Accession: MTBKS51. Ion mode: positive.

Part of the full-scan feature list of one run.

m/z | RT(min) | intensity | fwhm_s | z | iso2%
698.192 | 4.90 | 5.6e2 | 4 | 1 | -
341.084 | 4.90 | 4.8e2 | 4 | 1 | -
323.074 | 4.90 | 4.7e2 | 3 | 1 | -
175.038 | 4.90 | 3.2e2 | 5 | 1 | -
436.031 | 4.90 | 1.3e2 | 5 | - | -
647.123 | 4.90 | 1.8e3 | 5 | 1 | 12
208.072 | 4.90 | 6.2e2 | 5 | 1 | -
1074.162 | 4.90 | 3.3e2 | 5 | - | -
517.134 | 4.90 | 2.4e2 | 4 | 1 | 12
679.150 | 4.90 | 2.4e2 | 4 | 1 | -
339.072 | 4.90 | 1.2e2 | 4 | - | -
350.006 | 4.91 | 1.3e2 | 6 | - | -
705.126 | 4.96 | 3.4e2 | 4 | 1 | -
339.068 | 4.96 | 1.5e2 | 9 | - | -
735.085 | 4.97 | 7.4e2 | 4 | 1 | 28
734.080 | 4.97 | 4.1e2 | 4 | - | -
395.005 | 4.97 | 2.7e2 | 5 | 1 | 26
379.042 | 4.97 | 1.7e2 | 9 | 1 | -
363.070 | 4.97 | 1.4e2 | 7 | - | -
719.100 | 4.97 | 1.4e2 | 4 | - | -
207.054 | 4.98 | 1.4e3 | 4 | - | -
358.111 | 4.98 | 7.2e2 | 4 | 1 | 5
435.022 | 4.98 | 3.7e2 | 5 | - | -
436.026 | 4.98 | 2.0e2 | 5 | 1 | -
365.044 | 4.99 | 1.4e2 | 10 | - | -
191.143 | 5.12 | 1.3e2 | 5 | - | -
222.098 | 5.20 | 3.5e2 | 5 | 1 | -
437.063 | 5.20 | 2.3e2 | 5 | - | -
384.150 | 5.21 | 2.1e2 | 5 | - | -
1202.401 | 5.41 | 2.1e2 | 5 | 1 | 29
575.173 | 5.42 | 1.5e3 | 6 | 1 | 9
592.178 | 5.42 | 1.8e2 | 6 | 1 | 18
575.174 | 5.70 | 1.8e2 | 8 | 1 | -
202.125 | 5.71 | 3.3e2 | 7 | 1 | -
369.115 | 5.73 | 4.2e2 | 7 | 1 | -
451.077 | 5.89 | 3.2e2 | 8 | 1 | 15
236.112 | 5.90 | 7.1e2 | 7 | 1 | 14
532.043 | 5.90 | 1.9e2 | 8 | - | -
398.166 | 5.91 | 4.4e2 | 7 | 1 | 11
138.128 | 5.91 | 1.4e2 | 7 | 1 | -
202.125 | 5.92 | 1.4e2 | 6 | 1 | 10
575.175 | 6.17 | 1.5e2 | 15 | - | -
158.961 | 7.66 | 2.7e2 | 351 | - | -
387.176 | 8.91 | 1.3e3 | 31 | 1 | -
790.382 | 8.91 | 1.2e2 | 9 | - | -
404.207 | 8.92 | 2.5e2 | 11 | 1 | -
418.222 | 8.94 | 2.8e2 | 31 | - | -
105.070 | 8.95 | 1.8e2 | 21 | 1 | -
158.963 | 11.17 | 1.5e2 | 79 | 1 | -
528.410 | 12.19 | 1.3e2 | 14 | - | -
484.384 | 12.23 | 1.6e2 | 31 | 1 | 7
440.358 | 12.26 | 1.3e2 | 34 | 1 | -
149.024 | 12.77 | 1.9e2 | 28 | 1 | -
658.515 | 13.98 | 1.3e2 | 24 | - | -
614.485 | 14.05 | 1.3e2 | 16 | - | -
614.487 | 14.20 | 1.3e2 | 31 | - | -
570.461 | 14.28 | 1.4e2 | 59 | - | -
270.279 | 14.90 | 2.0e2 | 10 | 1 | -
282.279 | 14.95 | 3.6e2 | 11 | 1 | -
182.964 | 15.05 | 1.3e2 | 60 | - | -
186.982 | 15.08 | 1.3e2 | 34 | - | -
111.017 | 15.14 | 9.0e2 | 125 | - | -
111.522 | 15.18 | 1.8e2 | 51 | - | -
480.454 | 15.21 | 1.4e2 | 55 | - | -
112.016 | 15.23 | 5.3e2 | 57 | - | -
139.989 | 15.23 | 3.2e2 | 59 | - | -
100.509 | 15.23 | 3.0e2 | 47 | - | -
143.963 | 15.23 | 1.7e2 | 60 | - | -
141.985 | 15.23 | 1.4e2 | 15 | - | -
528.421 | 15.27 | 1.4e2 | 35 | - | -
182.967 | 15.29 | 1.8e2 | 22 | - | -
570.471 | 15.29 | 1.3e2 | 8 | 1 | -
494.471 | 15.30 | 1.5e2 | 51 | - | -
140.997 | 15.30 | 1.4e2 | 72 | - | -
184.987 | 15.33 | 2.7e2 | 84 | - | -
482.469 | 15.36 | 1.3e2 | 6 | - | -
186.982 | 15.36 | 1.3e2 | 42 | - | -
440.364 | 15.37 | 1.4e2 | 5 | - | -
528.418 | 15.38 | 1.4e2 | 3 | - | -
528.425 | 15.41 | 1.5e2 | 3 | - | -
614.496 | 15.41 | 1.3e2 | 13 | - | -
496.481 | 15.42 | 1.6e2 | 16 | - | -
520.488 | 15.47 | 1.5e2 | 27 | - | -
526.432 | 15.47 | 1.3e2 | 18 | - | -
182.970 | 15.47 | 1.5e2 | 26 | - | -
466.429 | 15.50 | 1.3e2 | 29 | - | -
496.483 | 15.52 | 1.7e2 | 4 | - | -
510.497 | 15.54 | 1.7e2 | 14 | - | -
508.488 | 15.55 | 1.7e2 | 21 | - | -
520.486 | 15.55 | 1.6e2 | 40 | - | -
550.533 | 15.55 | 1.6e2 | 9 | - | -
614.504 | 15.55 | 1.4e2 | 8 | - | -
570.474 | 15.55 | 1.4e2 | 13 | - | -
141.961 | 15.56 | 1.3e2 | 27 | - | -
496.477 | 15.57 | 1.7e2 | 4 | 1 | -
522.506 | 15.60 | 1.7e2 | 7 | - | -
506.472 | 15.60 | 1.4e2 | 55 | - | -
482.446 | 15.64 | 1.8e2 | 5 | - | -
600.520 | 15.64 | 1.3e2 | 5 | - | -
496.483 | 15.68 | 1.6e2 | 9 | - | -
440.363 | 15.68 | 1.5e2 | 16 | - | -
560.519 | 15.69 | 1.3e2 | 3 | - | -
510.503 | 15.69 | 1.8e2 | 13 | - | -
508.487 | 15.69 | 1.7e2 | 29 | - | -
566.565 | 15.70 | 1.4e2 | 28 | - | -
338.342 | 15.70 | 1.4e2 | 15 | - | -
574.537 | 15.70 | 1.3e2 | 4 | - | -
522.502 | 15.71 | 1.9e2 | 22 | - | -
524.518 | 15.71 | 1.8e2 | 42 | - | -
482.447 | 15.72 | 1.9e2 | 4 | - | -
540.546 | 15.78 | 1.2e2 | 7 | - | -
586.509 | 15.79 | 1.5e2 | 8 | - | -
496.475 | 15.80 | 1.5e2 | 3 | - | -
454.380 | 15.80 | 1.2e2 | 5 | - | -
510.498 | 15.81 | 1.9e2 | 30 | - | -
578.565 | 15.83 | 1.7e2 | 30 | - | -
536.518 | 15.85 | 2.0e2 | 43 | - | -
570.473 | 15.85 | 1.7e2 | 23 | 1 | 102
528.423 | 15.86 | 1.8e2 | 6 | - | -
395.223 | 15.86 | 1.5e2 | 8 | 1 | 62
408.930 | 15.86 | 1.7e2 | 7 | 1 | -
406.934 | 15.86 | 1.3e2 | 7 | - | -
494.465 | 15.86 | 1.3e2 | 7 | - | -
588.550 | 15.86 | 1.3e2 | 51 | - | -
560.516 | 15.87 | 1.4e2 | 26 | - | -
546.501 | 15.87 | 1.4e2 | 51 | - | -
564.550 | 15.88 | 2.0e2 | 38 | 1 | -
454.393 | 15.88 | 1.5e2 | 4 | - | -
560.523 | 15.88 | 1.3e2 | 3 | - | -
574.532 | 15.89 | 1.3e2 | 36 | - | -
482.442 | 15.90 | 2.1e2 | 5 | - | -
540.551 | 15.90 | 1.5e2 | 12 | - | -
614.503 | 15.91 | 2.0e2 | 17 | - | -
550.533 | 15.91 | 1.9e2 | 28 | - | -
576.547 | 15.91 | 1.8e2 | 75 | 1 | -
182.969 | 15.91 | 1.2e2 | 4 | - | -
548.518 | 15.92 | 1.9e2 | 34 | - | -
534.500 | 15.92 | 1.7e2 | 110 | - | -
494.470 | 15.92 | 1.3e2 | 5 | - | -
602.560 | 15.92 | 1.3e2 | 24 | - | -
604.580 | 15.92 | 1.3e2 | 19 | - | -
141.962 | 15.92 | 1.2e2 | 22 | - | -
606.594 | 15.93 | 1.3e2 | 39 | - | -
572.471 | 15.94 | 1.7e2 | 5 | - | -
496.483 | 15.94 | 1.4e2 | 5 | - | -
562.534 | 15.95 | 1.9e2 | 38 | - | -
538.531 | 15.95 | 1.9e2 | 74 | - | -
590.564 | 15.95 | 1.7e2 | 45 | - | -
586.501 | 15.95 | 1.4e2 | 9 | - | -
526.438 | 15.95 | 1.4e2 | 3 | - | -
563.523 | 15.95 | 1.2e2 | 16 | - | -
440.360 | 15.96 | 1.9e2 | 9 | - | -
578.566 | 15.96 | 1.8e2 | 8 | - | -
566.564 | 15.97 | 1.7e2 | 23 | - | -
594.591 | 15.97 | 1.3e2 | 21 | - | -
614.498 | 15.97 | 1.8e2 | 3 | - | -
468.411 | 15.98 | 1.5e2 | 5 | - | -
574.531 | 15.98 | 1.3e2 | 11 | - | -
573.483 | 15.99 | 1.4e2 | 3 | - | -
424.372 | 15.99 | 1.3e2 | 11 | - | -
578.561 | 16.00 | 1.9e2 | 35 | - | -
658.520 | 16.00 | 1.3e2 | 20 | - | -
562.529 | 16.02 | 1.6e2 | 58 | - | -
552.547 | 16.02 | 1.9e2 | 55 | 1 | -
548.520 | 16.02 | 1.6e2 | 4 | - | -
556.453 | 16.02 | 1.3e2 | 11 | - | -
284.296 | 16.03 | 2.0e2 | 7 | - | -
438.389 | 16.04 | 1.3e2 | 22 | - | -
531.418 | 16.05 | 2.7e2 | 12 | - | -
454.380 | 16.05 | 1.4e2 | 6 | - | -
554.561 | 16.05 | 1.3e2 | 72 | - | -
496.476 | 16.06 | 1.6e2 | 4 | - | -
548.513 | 16.06 | 1.5e2 | 12 | - | -
580.577 | 16.07 | 1.6e2 | 50 | - | -
508.481 | 16.07 | 1.4e2 | 26 | - | -
594.598 | 16.07 | 1.2e2 | 3 | - | -
310.309 | 16.08 | 6.7e2 | 6 | 1 | -
401.290 | 16.08 | 1.3e2 | 33 | - | -
522.500 | 16.10 | 1.6e2 | 17 | - | -
586.503 | 16.13 | 1.3e2 | 5 | - | -
484.388 | 16.15 | 2.2e2 | 65 | - | -
482.429 | 16.16 | 1.8e2 | 3 | - | -
550.536 | 16.17 | 1.6e2 | 4 | - | -
536.516 | 16.18 | 1.8e2 | 29 | - | -
396.338 | 16.18 | 1.4e2 | 28 | - | -
572.464 | 16.19 | 1.6e2 | 2 | - | -
468.403 | 16.21 | 1.5e2 | 6 | - | -
336.322 | 16.22 | 1.9e2 | 5 | - | -
614.492 | 16.23 | 1.7e2 | 6 | - | -
410.354 | 16.25 | 1.5e2 | 55 | - | -
526.435 | 16.26 | 1.8e2 | 29 | 1 | -
600.511 | 16.26 | 1.4e2 | 6 | - | -
560.508 | 16.27 | 1.3e2 | 6 | - | -
566.568 | 16.28 | 1.7e2 | 6 | - | -
445.331 | 16.28 | 1.2e2 | 8 | - | -
484.390 | 16.29 | 2.2e2 | 6 | - | -
550.530 | 16.29 | 1.7e2 | 15 | - | -
454.382 | 16.29 | 1.6e2 | 29 | - | -
628.196 | 16.30 | 1.9e2 | 4 | 1 | 57
536.510 | 16.30 | 1.5e2 | 5 | - | -
